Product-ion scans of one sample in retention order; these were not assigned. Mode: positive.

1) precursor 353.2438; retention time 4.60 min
Main peaks (15-100%): 76.9149; 109.1023; 110.0690; 135.0041; 139.9883; 175.0821; 202.9539; 215.0358; 262.9053; 294.0708; 317.2170; 337.2045; 351.1819; 351.2132; 351.2822; 351.6557
Other peaks (0-15%): 125.1042; 224.9798; 295.1809; 306.0807; 314.2961; 337.1314

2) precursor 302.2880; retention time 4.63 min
Main peaks (15-100%): 107.0748; 127.0729; 128.1474; 150.0642; 172.0957; 183.1704; 186.9741; 198.1432; 208.7843; 225.0932; 232.0157; 234.2198; 236.2366; 237.2371; 239.1631; 240.0780; 241.3037; 242.9418; 243.8577; 246.2159; 266.2481; 267.2463; 267.2827; 268.2564; 284.2693; 285.0900
Other peaks (0-15%): 238.2499; 249.2290

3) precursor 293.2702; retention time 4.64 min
Main peaks (15-100%): 135.1151; 138.9518; 160.1022; 160.1338; 183.1004; 188.9713; 197.0522; 207.0499; 211.0777; 211.9826; 235.0569; 235.1362; 245.1740; 253.1875; 273.2106; 274.2199; 277.2119; 279.2334
Other peaks (0-15%): 122.8839; 255.3008; 291.1805; 291.3537

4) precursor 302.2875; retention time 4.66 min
Main peaks (15-100%): 111.0481; 122.0337; 126.1011; 143.0301; 170.0809; 183.1730; 186.9277; 190.9543; 196.0700; 200.1989; 218.0872; 228.0676; 228.9099; 234.0996; 234.2215; 236.2352; 241.0779; 243.0999; 249.2257; 254.1382; 258.2440; 259.2523; 262.8922; 265.2433; 266.2482; 267.2565; 268.1943; 284.2566

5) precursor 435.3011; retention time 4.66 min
Main peaks (15-100%): 132.0880; 133.0963; 133.9747; 153.9504; 157.0798; 181.0541; 182.0892; 189.9244; 196.0031; 215.1261; 216.9015; 219.1318; 220.9324; 291.1531; 295.0645; 302.2626; 305.0472; 323.2065; 348.2225; 349.1967; 360.9902; 373.1910; 392.8738; 414.1915; 417.2428; 433.2090; 433.2524; 433.4458

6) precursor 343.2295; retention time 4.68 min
Main peaks (15-100%): 129.1698; 134.9970; 148.9738; 176.1710; 186.9684; 215.0589; 226.2184; 227.0438; 227.2177; 231.0585; 259.0535; 274.0925; 278.1268; 279.1632; 291.2005; 293.9577; 295.1292; 295.1805; 295.2181; 308.1797; 309.2217; 310.8757; 311.1459; 328.0614; 341.1512; 341.2248
Other peaks (0-15%): 327.2545; 341.3019

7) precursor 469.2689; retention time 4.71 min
Main peaks (15-100%): 225.1138; 228.9128; 277.0658; 286.9576; 289.1090; 295.0131; 297.9256; 357.2039; 381.2457; 392.2546; 393.1261; 394.8207; 395.0777; 408.1987; 411.1149; 412.0193; 421.2563; 424.9732; 427.2202; 434.2954; 435.3287; 437.1825; 449.2484; 466.2511; 466.9977; 467.1689; 467.2077; 467.2593

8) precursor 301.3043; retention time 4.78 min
Main peaks (15-100%): 240.2309; 299.1814
Other peaks (0-15%): 116.8600; 196.9518; 198.8892; 229.9984; 241.2327; 245.1181; 251.2944; 255.0498; 257.8447; 258.2603; 267.1625; 272.1165; 273.1203; 281.0889

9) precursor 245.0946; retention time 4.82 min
Main peaks (15-100%): 101.9525; 129.1135; 135.1290; 147.0807; 147.9145; 158.8483; 160.9899; 165.9769; 189.1301; 200.9912; 219.1762; 219.9901; 229.0667

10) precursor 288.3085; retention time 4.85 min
Main peaks (15-100%): 79.0854; 116.1056; 133.0643; 148.9936; 156.0765; 157.0426; 171.9575; 177.0918; 193.9998; 198.1210; 218.9730; 227.0382; 241.2345; 247.9961; 273.2075; 281.1324; 286.2860
Other peaks (0-15%): 250.0247

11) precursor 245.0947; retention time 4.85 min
Main peaks (15-100%): 127.0707; 129.1113; 156.9653; 160.8536; 171.0948; 200.1457; 245.0947
Other peaks (0-15%): 210.1036

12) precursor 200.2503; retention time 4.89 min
Main peaks (15-100%): 96.9342; 126.9631; 140.9341; 142.0538; 152.0601; 158.9637; 159.0239; 161.0026; 168.9074; 173.0788; 176.9779; 177.0812; 177.1686; 182.9688; 183.1342; 183.9632; 196.0870

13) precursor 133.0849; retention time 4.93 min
Main peaks (15-100%): 95.9005; 114.1014; 116.0483; 120.0765; 121.0883; 122.1373; 130.9995

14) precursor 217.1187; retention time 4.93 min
Main peaks (15-100%): 96.9479; 133.0210; 155.0341; 155.1010; 165.0656; 165.0988; 174.9980; 193.0060; 194.9934; 196.1010; 215.0873

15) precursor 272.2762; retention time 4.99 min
Main peaks (15-100%): 158.9611; 224.2348; 254.2466
Other peaks (0-15%): 97.1105; 114.0290; 115.0748; 128.9484; 128.9846; 132.8783; 139.1442; 156.9502; 171.0999; 189.0096; 191.9788; 208.8764; 209.1986; 215.0066; 226.2471; 237.2220; 245.1179; 247.8705; 248.8993; 253.0988; 254.8082; 255.2431; 256.9283; 270.1012; 270.1829

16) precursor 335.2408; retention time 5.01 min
Main peaks (15-100%): 128.1407; 139.8541; 141.8474; 155.1430; 172.2184; 191.1057; 195.1016; 217.0776; 222.9962; 223.0942; 224.0959; 235.0233; 243.0194; 245.0525; 262.1218; 265.0911; 274.0039; 275.1911; 277.1788; 277.9778; 278.1205; 280.2086; 293.9445; 297.2050; 316.2890; 318.2031; 333.1448; 333.1956

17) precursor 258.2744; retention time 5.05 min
Main peaks (15-100%): 103.0726; 152.1164; 193.7750; 214.0009; 214.2484; 256.0579; 256.2602

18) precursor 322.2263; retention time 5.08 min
Main peaks (15-100%): 140.0368; 141.0412; 183.1759; 265.1463
Other peaks (0-15%): 103.0606; 119.0863; 157.1199; 191.1030; 215.9590; 234.9532; 263.1539; 304.0959; 304.3389

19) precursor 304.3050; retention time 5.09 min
Main peaks (15-100%): 111.0986; 128.1407; 133.9795; 134.1361; 177.9906; 231.2465; 233.9020; 239.2309; 245.1617; 248.1182; 256.2557; 257.0240; 260.9761; 280.7153; 285.2716; 286.2697; 287.1570; 287.2716; 293.9002; 294.8597
Other peaks (0-15%): 239.2524; 268.2661

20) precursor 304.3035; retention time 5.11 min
Main peaks (15-100%): 125.0620; 141.1066; 245.1212; 255.8482; 256.2630; 257.2539; 264.1654; 269.1831; 269.2647; 272.2085; 285.2818; 286.2730; 302.2641

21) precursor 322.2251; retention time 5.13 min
Main peaks (15-100%): 82.1009; 108.1173; 140.0375; 186.9470; 190.0974; 203.0248; 236.0986; 243.9697; 247.2350; 259.0860; 277.1226; 320.2050
Other peaks (0-15%): 142.0300; 142.1771; 173.1233; 181.0597; 183.1759; 188.1298; 188.8647; 199.0239; 209.1153; 229.0276; 229.1511; 241.0813; 243.1777; 277.2220

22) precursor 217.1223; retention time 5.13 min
Main peaks (15-100%): 122.0537; 144.9885; 150.9969; 177.0044; 184.0199; 188.0179; 197.9725; 206.0417; 215.0797
Other peaks (0-15%): 139.9577

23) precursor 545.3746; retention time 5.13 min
Main peaks (15-100%): 158.9687; 163.1154; 225.0391; 228.1069; 280.2354; 287.1367; 304.0995; 360.1631; 371.2296; 379.3021; 394.1652; 409.2736; 432.8706; 435.1965; 441.2413; 459.9372; 480.4791; 483.0803; 486.8712; 489.2409; 489.4918; 498.4706; 500.9930; 525.1619; 525.3124; 529.3110; 543.3053; 545.3828

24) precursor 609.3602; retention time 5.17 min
Main peaks (15-100%): 101.0622; 163.1126; 269.0652; 277.1322; 312.1579; 314.9912; 381.2225; 389.3356; 401.2009; 405.2009; 405.2410; 429.1888; 434.8349; 454.0700; 455.1605; 521.1875; 529.2280; 553.3162; 555.2980; 565.3270; 571.2523; 579.3478; 583.0900; 592.1496; 606.3893; 606.4384; 607.3319; 607.3748

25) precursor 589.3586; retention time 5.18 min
Main peaks (15-100%): 79.0163; 80.0154; 97.1007; 125.0975; 139.0911; 153.0850; 153.9825; 158.0916; 171.1076; 227.1268; 264.1425; 327.1863; 383.2114; 384.2143; 397.2263; 397.9906; 401.2155; 402.2340; 405.2050; 415.2293; 453.1545; 457.7030; 553.2971; 554.2892; 556.3491; 571.2999; 571.3238; 572.3015

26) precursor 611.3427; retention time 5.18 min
Main peaks (15-100%): 107.0850; 115.0363; 125.1019; 135.1150; 188.1023; 195.1015; 211.1257; 227.1519; 314.0877; 325.2131; 331.0783; 379.2357; 397.9549; 409.2249; 410.2319; 413.2160; 416.1501; 431.2527; 438.2903; 470.1202; 470.5648; 526.1560; 535.2838; 566.3022; 594.3309; 609.2056; 609.3041; 609.3414

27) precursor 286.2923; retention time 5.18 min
Main peaks (15-100%): 95.0992; 100.0763; 131.1086; 165.8127; 193.0472; 225.1438; 229.2201; 241.2355; 245.0742; 246.7250; 261.9928; 268.2648; 269.2643; 269.2872; 270.2678; 277.0063
Other peaks (0-15%): 110.1503

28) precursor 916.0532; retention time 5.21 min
Main peaks (15-100%): 199.8810; 216.9691; 247.0134; 265.2272; 290.0203; 324.9334; 339.2026; 353.2210; 383.1486; 424.3174; 459.2202; 506.2716; 628.9521; 655.0502; 657.9770; 682.9211; 706.8788; 713.1467; 720.1470; 736.4033; 763.3065; 791.7335; 813.9496; 830.5612; 873.1151; 873.8091; 880.4279; 914.5292

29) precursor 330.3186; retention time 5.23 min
Main peaks (15-100%): 152.9644; 183.1084; 189.1601; 201.8666; 211.2125; 213.0356; 217.1596; 231.0678; 236.0923; 236.8726; 242.1112; 243.9384; 247.1848; 264.2704; 266.8664; 271.2798; 287.1163; 294.2831; 295.2013; 295.2766; 311.1497; 311.2691; 312.2863; 312.3163; 313.1680; 315.2104

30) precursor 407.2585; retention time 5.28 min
Main peaks (15-100%): 149.1053; 169.0058; 172.0332; 179.1422; 179.9822; 185.1555; 249.9052; 270.9851; 326.8233; 331.2272; 339.7419; 341.1593; 345.2035; 356.0771; 364.1055; 367.0201; 368.9670; 369.2614; 369.9386; 373.2185; 383.2073; 385.1850; 398.2016; 404.2647; 405.1414; 405.2489

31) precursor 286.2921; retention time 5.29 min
Main peaks (15-100%): 238.2522; 268.2632; 269.2634
Other peaks (0-15%): 79.8890; 103.0727; 123.1178; 125.1242; 165.1600; 168.0059; 170.1302; 172.8719; 178.0888; 181.0703; 193.9968; 195.1739; 197.1919; 210.1928; 225.0662; 227.8784; 227.9775; 234.0937; 247.0284; 251.1964; 255.1100; 270.2679; 271.2110; 277.1422; 286.2941

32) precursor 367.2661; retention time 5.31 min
Main peaks (15-100%): 147.1120; 172.8379; 181.0810; 211.2067; 235.2216; 236.0280; 248.9180; 266.2393; 268.2614; 274.9204; 284.1230; 295.0577; 305.1656; 308.2639; 322.9955; 338.6640; 358.6876; 365.1859
Other peaks (0-15%): 205.8473; 211.1691; 223.9242; 262.9020; 315.3658; 322.2735; 365.1349

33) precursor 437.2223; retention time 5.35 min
Main peaks (15-100%): 127.0079; 160.8258; 165.0732; 182.0142; 186.0203; 186.1018; 193.1387; 199.1222; 254.1924; 275.0625; 279.1704; 303.1389; 308.1594; 309.0298; 313.1823; 332.3001; 378.1944; 386.0994; 387.2891; 394.9953; 421.2529; 428.1181; 429.8864; 433.8732; 435.2085; 435.2312; 435.2803

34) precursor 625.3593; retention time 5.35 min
Main peaks (15-100%): 125.0998; 131.0860; 188.1080; 193.0723; 212.9980; 227.1252; 232.9352; 269.0002; 269.1014; 294.8597; 310.2380; 335.2014; 391.0146; 392.0660; 435.1011; 437.1850; 453.7356; 458.2700; 477.6848; 478.2809; 485.2786; 509.2899; 515.0322; 565.6779; 567.2267; 587.3948; 606.3509; 608.3421

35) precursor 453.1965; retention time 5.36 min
Main peaks (15-100%): 109.1253; 209.1153; 223.1657; 228.9553; 265.1366; 279.1637; 289.2753; 301.1775; 314.1833; 345.1665; 348.2977; 349.1934; 352.2607; 365.2759; 370.9489; 373.2338; 374.2610; 386.7371; 387.9199; 390.2359; 393.3024; 413.2772; 416.1830; 425.0354; 438.2991; 450.2752; 450.9929; 451.3099

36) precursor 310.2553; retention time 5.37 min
Main peaks (15-100%): 125.0930; 195.1348; 207.0796; 224.8750; 237.0225; 251.1552; 268.0834; 268.2646; 269.7575; 290.7762; 293.1755; 295.2318

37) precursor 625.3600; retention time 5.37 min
Main peaks (15-100%): 125.1019; 128.1270; 209.9100; 231.1160; 248.8080; 256.9503; 269.1271; 293.1701; 307.9318; 310.2383; 311.2372; 335.2154; 341.0631; 348.9660; 370.2442; 397.2206; 423.7065; 449.1935; 451.2542; 475.2507; 484.9972; 503.7398; 517.6541; 529.8047; 539.7914; 621.3832; 623.3343; 623.3933

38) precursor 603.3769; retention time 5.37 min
Main peaks (15-100%): 84.0287; 107.0861; 113.0937; 125.0974; 135.0803; 187.0801; 213.1138; 227.1324; 233.0898; 265.1751; 270.2448; 273.1313; 281.2119; 329.8915; 337.1127; 397.2173; 398.2287; 413.2158; 415.2274; 415.2937; 416.2265; 417.2433; 463.2586; 549.3007; 567.3210; 585.3307; 586.3417; 587.2877

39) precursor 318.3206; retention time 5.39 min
Main peaks (15-100%): 103.0424; 125.0975; 150.1324; 165.1241; 176.1448; 177.0624; 186.9278; 200.1680; 209.2187; 225.0721; 236.0952; 252.8898; 282.2843; 294.1593; 300.2868; 316.2251; 316.2605; 316.3229
Other peaks (0-15%): 272.8783

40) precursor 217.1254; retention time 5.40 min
Main peaks (15-100%): 85.0552; 133.9310; 175.0820; 177.0095; 214.9160; 215.0677; 215.0910
Other peaks (0-15%): 154.0640

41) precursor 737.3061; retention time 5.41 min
Main peaks (15-100%): 135.0018; 137.0657; 154.1136; 243.9231; 262.0607; 328.0260; 331.0352; 378.1712; 381.0287; 409.2253; 409.8898; 421.2325; 438.1991; 479.0036; 499.5508; 503.2896; 524.0133; 595.2100; 599.3197; 613.7484; 615.9937; 618.4113; 644.0496; 678.4200; 687.9024; 701.2661; 734.9409; 735.2946

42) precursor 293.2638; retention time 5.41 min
Main peaks (15-100%): 92.0005; 131.0860; 140.1113; 142.1225; 160.1333; 161.1339; 175.1111; 193.1331; 203.9844; 229.9863; 231.2132; 235.0661; 255.9787; 259.2142; 274.2182; 289.2922; 291.1773
Other peaks (0-15%): 91.0562; 132.9908; 163.1484; 186.1370; 223.1330; 275.9147; 278.1107; 278.2103

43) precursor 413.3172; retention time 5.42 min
Main peaks (15-100%): 143.0826; 147.1169; 160.1225; 172.0279; 211.0247; 259.9067; 318.2103; 355.2663; 371.2449; 371.9853; 372.2387; 388.2649; 393.1544; 393.2688; 399.1512; 410.7283; 411.2689; 411.3481
Other peaks (0-15%): 392.8979

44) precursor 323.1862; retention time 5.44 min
Main peaks (15-100%): 111.1196; 115.0594; 116.0633; 129.0683; 130.0128; 133.0675; 138.0339; 144.0555; 149.1126; 151.0742; 162.0648; 169.0808; 175.0751; 176.0805; 177.0834; 177.1712; 190.9380; 206.1217; 224.9142; 227.1011; 230.1191; 234.1030; 261.0019; 285.2856; 297.1812; 301.1810; 321.1601; 321.1998

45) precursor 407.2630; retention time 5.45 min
Main peaks (15-100%): 190.9490; 201.8696; 209.0693; 212.9399; 245.0620; 254.0973; 297.1332; 299.8701; 307.1646; 320.8250; 323.9944; 348.9926; 349.0447; 349.1934; 364.1502; 384.1077; 397.2610; 405.2477

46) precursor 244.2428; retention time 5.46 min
Main peaks (15-100%): 95.0842; 105.0581; 139.9458; 143.1825; 145.0603; 157.9891; 160.9646; 162.1154; 165.1651; 181.9711; 183.1698; 185.9252; 185.9849; 186.0989; 204.0212; 221.0302; 226.2140; 227.2014; 229.1419; 229.2051; 242.1573
Other peaks (0-15%): 107.0871; 112.8442; 123.1222; 144.0100; 159.9738; 172.0252

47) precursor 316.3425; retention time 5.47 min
Main peaks (15-100%): 102.1021; 106.0845; 169.1609; 196.1119; 202.9652; 226.8971; 229.0003; 233.9871; 241.0966; 254.0970; 288.8251; 298.1183; 301.1600; 305.1134; 311.1954; 314.8183

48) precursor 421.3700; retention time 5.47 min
Main peaks (15-100%): 100.9942; 125.0664; 135.0087; 166.0794; 177.0307; 250.8969; 270.9816; 273.2467; 281.8433; 284.9052; 290.0982; 303.1872; 315.9988; 318.2777; 319.2746; 321.2811; 336.2184; 339.1953; 339.3749; 358.6537; 373.2451; 377.9310; 380.2170; 386.0991; 403.2766; 419.1990; 419.2307; 419.2737

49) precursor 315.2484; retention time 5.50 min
Main peaks (15-100%): 139.0737; 165.1011; 177.0862; 195.1432; 197.1136; 229.9770; 244.8997; 245.0710; 257.2471; 259.1209; 259.7171; 268.2465; 268.2693; 269.2643; 294.1422; 310.6969; 313.1925; 313.3191; 313.3474
Other peaks (0-15%): 135.0109; 205.1141

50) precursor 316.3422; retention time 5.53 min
Main peaks (15-100%): 106.0825; 109.9625; 137.1328; 141.0900; 155.0215; 157.1897; 179.2140; 188.0151; 192.0946; 202.0392; 221.1811; 228.1429; 233.1873; 243.0938; 245.0619; 255.2315; 256.2270; 262.2185; 269.2743; 273.0955; 274.1555; 277.1788; 300.1042; 303.0591; 307.9950; 308.8233; 314.3176

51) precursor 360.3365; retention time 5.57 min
Main peaks (15-100%): 106.0537; 152.0452; 185.9794; 219.1495; 229.0936; 241.0162; 251.0513; 255.2275; 268.0151; 280.9985; 287.0454; 287.1466; 303.1871; 303.2287; 305.2176; 317.2168; 319.7739; 324.0370; 343.2546

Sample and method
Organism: Homo sapiens
Instrument: maXis
This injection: method: electrospray ionization (positive), C18 reverse phase, maXis Impact; extract: ethanol-water (1:1); material: skin swab; clinical group: healthy
Project: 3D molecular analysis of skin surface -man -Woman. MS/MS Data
